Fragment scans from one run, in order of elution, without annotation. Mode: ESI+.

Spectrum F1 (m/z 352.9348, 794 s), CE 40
top, above 70% of base peak: [176.9710]
high, 30-70%: [158.9606]
mid, 10-30%: [98.9840]

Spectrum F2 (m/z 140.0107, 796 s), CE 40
top, above 70% of base peak: [112.0384]
high, 30-70%: [56.9589, 58.9160, 60.9350]

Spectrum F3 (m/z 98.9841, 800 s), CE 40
top, above 70% of base peak: [98.9840]
low, below 10%: [71.0491, 80.9735, 81.0698, 82.0286, 89.0121]

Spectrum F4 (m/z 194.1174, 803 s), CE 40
top, above 70% of base peak: [176.9711]
high, 30-70%: [158.9606]
mid, 10-30%: [98.9840]
low, below 10%: [71.0731, 72.0807, 123.0108]

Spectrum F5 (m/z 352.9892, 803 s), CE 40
top, above 70% of base peak: [176.9711]
high, 30-70%: [158.9606]
mid, 10-30%: [98.9840]

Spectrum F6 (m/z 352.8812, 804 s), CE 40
top, above 70% of base peak: [176.9711]
high, 30-70%: [158.9606]
mid, 10-30%: [98.9840]

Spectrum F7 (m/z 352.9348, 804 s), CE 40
top, above 70% of base peak: [176.9710]
high, 30-70%: [158.9606]
mid, 10-30%: [98.9840]
low, below 10%: [352.9346]

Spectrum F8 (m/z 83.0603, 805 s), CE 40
top, above 70% of base peak: [83.0602]
high, 30-70%: [55.0544]
low, below 10%: [60.0654]

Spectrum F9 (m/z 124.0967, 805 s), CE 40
top, above 70% of base peak: [83.0600]
high, 30-70%: [107.0602]
mid, 10-30%: [78.8888, 112.0392]

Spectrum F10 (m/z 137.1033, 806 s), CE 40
top, above 70% of base peak: [90.0944]
high, 30-70%: [91.0541, 137.1041]
mid, 10-30%: [119.0492]
low, below 10%: [64.0863, 67.0542, 81.0698, 95.0855, 109.0645]

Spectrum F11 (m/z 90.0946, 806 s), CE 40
top, above 70% of base peak: [90.0947]
mid, 10-30%: [60.0567, 72.0807]

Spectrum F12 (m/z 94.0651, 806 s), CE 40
top, above 70% of base peak: [94.0651]
low, below 10%: [51.8555, 73.7764]

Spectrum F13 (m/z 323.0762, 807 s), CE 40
top, above 70% of base peak: [147.1127]
high, 30-70%: [84.0806, 130.0862]
low, below 10%: [227.2780]

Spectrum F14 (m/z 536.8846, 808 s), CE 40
top, above 70% of base peak: [202.9676, 360.9207]
mid, 10-30%: [158.9603, 220.9783, 299.0629, 300.0643, 342.9099]
low, below 10%: [73.0465, 91.0572, 141.0113, 142.9906, 149.0442, 167.0549, 184.9575, 187.2146, 190.7971, 378.9316, 416.0382, 488.5240, 508.5472, 515.3527]

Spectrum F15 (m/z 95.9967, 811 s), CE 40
top, above 70% of base peak: [50.5203, 52.2538, 57.2154]

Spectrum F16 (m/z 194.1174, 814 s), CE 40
top, above 70% of base peak: [176.9712]
high, 30-70%: [158.9606]
mid, 10-30%: [98.9841]
low, below 10%: [72.0808, 123.0108, 158.9386]

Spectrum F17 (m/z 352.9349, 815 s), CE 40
top, above 70% of base peak: [176.9711]
high, 30-70%: [158.9606]
mid, 10-30%: [98.9841]

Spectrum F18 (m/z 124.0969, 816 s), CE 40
top, above 70% of base peak: [83.0602]
mid, 10-30%: [96.0443, 107.0604]
low, below 10%: [83.9657]

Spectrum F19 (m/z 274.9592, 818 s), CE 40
top, above 70% of base peak: [251.8993, 257.9325, 269.9091]
mid, 10-30%: [242.2130]

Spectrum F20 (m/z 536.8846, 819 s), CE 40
top, above 70% of base peak: [202.9674, 360.9206]
mid, 10-30%: [158.9610, 220.9780, 299.0626, 300.0614]
low, below 10%: [73.0469, 80.8881, 91.0574, 142.9909, 149.0450, 167.0553, 233.1825, 282.0497, 342.9109, 345.9786, 378.9308, 416.0357, 504.1041, 536.8812]

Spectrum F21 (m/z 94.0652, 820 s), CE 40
top, above 70% of base peak: [94.0651]
low, below 10%: [55.7529, 66.2990]

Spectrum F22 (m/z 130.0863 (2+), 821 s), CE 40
top, above 70% of base peak: [84.0444]
high, 30-70%: [84.0807]
mid, 10-30%: [130.0863]
low, below 10%: [56.0496, 57.0702, 60.0558, 67.2399, 69.5098, 70.0650, 74.0965, 78.0499, 78.0678, 85.3146, 88.0758, 88.4163, 108.9412, 110.7844, 111.2148, 112.0759, 175.1185, 228.8099, 257.8916]

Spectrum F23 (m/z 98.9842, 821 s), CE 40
top, above 70% of base peak: [98.9841]
low, below 10%: [71.0489, 82.0287, 82.0651]

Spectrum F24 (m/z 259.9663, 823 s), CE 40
top, above 70% of base peak: [236.9502]
mid, 10-30%: [218.9394]
low, below 10%: [60.0556, 70.0650, 79.1052, 86.0596, 97.0757, 114.1025, 116.0702, 139.1230, 158.0922, 175.1186, 183.1131, 200.9288, 224.1504, 236.9832, 236.9889, 242.1167, 242.1608, 259.9700]

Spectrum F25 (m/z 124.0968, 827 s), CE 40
top, above 70% of base peak: [83.0603]
mid, 10-30%: [107.0604, 112.0205, 112.0391]

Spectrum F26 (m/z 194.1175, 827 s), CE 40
top, above 70% of base peak: [176.9712]
high, 30-70%: [158.9606]
mid, 10-30%: [98.9841]
low, below 10%: [72.0808, 97.0047, 123.0108]

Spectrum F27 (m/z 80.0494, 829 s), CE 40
top, above 70% of base peak: [80.0494]
low, below 10%: [53.0387]

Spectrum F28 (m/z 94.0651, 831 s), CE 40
top, above 70% of base peak: [94.0651]
low, below 10%: [53.9173, 71.5297, 89.4808]

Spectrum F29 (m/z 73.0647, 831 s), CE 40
top, above 70% of base peak: [73.0646]
mid, 10-30%: [55.0545, 56.0499, 60.0348]

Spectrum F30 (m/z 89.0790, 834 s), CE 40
top, above 70% of base peak: [89.0789]
high, 30-70%: [72.0443]
low, below 10%: [51.9160, 61.0476, 71.0684]

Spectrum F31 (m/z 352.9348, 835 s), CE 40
top, above 70% of base peak: [158.9606, 176.9712]
mid, 10-30%: [98.9841]
low, below 10%: [97.0049]

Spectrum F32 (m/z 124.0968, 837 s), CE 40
top, above 70% of base peak: [83.0602]
mid, 10-30%: [96.0442, 107.0603]
low, below 10%: [88.9403]

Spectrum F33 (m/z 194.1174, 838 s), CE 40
top, above 70% of base peak: [176.9710]
high, 30-70%: [158.9605]
mid, 10-30%: [98.9839]
low, below 10%: [72.0806, 97.0048, 123.0108]

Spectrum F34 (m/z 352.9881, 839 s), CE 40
top, above 70% of base peak: [176.9709]
high, 30-70%: [158.9604]
mid, 10-30%: [98.9839]

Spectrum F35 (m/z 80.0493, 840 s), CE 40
top, above 70% of base peak: [80.0493]
low, below 10%: [53.0387]

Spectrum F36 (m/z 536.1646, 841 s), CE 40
top, above 70% of base peak: [299.0613]
high, 30-70%: [73.0468, 167.0552, 201.9713, 359.9250]
mid, 10-30%: [91.0571, 149.0446, 202.9682, 225.0421, 266.9977, 281.0507, 283.0293, 344.9755, 360.9216, 415.0361]
low, below 10%: [127.1024, 158.9597, 231.9422, 265.0190, 288.1980, 341.9153, 359.0259, 432.9455, 503.1076]

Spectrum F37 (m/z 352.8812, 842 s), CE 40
top, above 70% of base peak: [176.9711]
high, 30-70%: [158.9606]
mid, 10-30%: [98.9841]
low, below 10%: [97.0048]

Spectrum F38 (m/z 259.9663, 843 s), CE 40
top, above 70% of base peak: [236.9501]
mid, 10-30%: [218.9387]
low, below 10%: [254.9595, 259.9702]

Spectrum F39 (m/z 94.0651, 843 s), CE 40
top, above 70% of base peak: [94.0650]
low, below 10%: [55.7957, 57.4761, 60.9431, 87.6650]

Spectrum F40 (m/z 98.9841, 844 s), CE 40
top, above 70% of base peak: [98.9840]
low, below 10%: [71.0490, 80.9735, 82.0287]

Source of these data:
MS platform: Thermo Q Exactive HF-X Orbitrap
Method: data-dependent MS/MS, positive mode
Run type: pooled QC
Sample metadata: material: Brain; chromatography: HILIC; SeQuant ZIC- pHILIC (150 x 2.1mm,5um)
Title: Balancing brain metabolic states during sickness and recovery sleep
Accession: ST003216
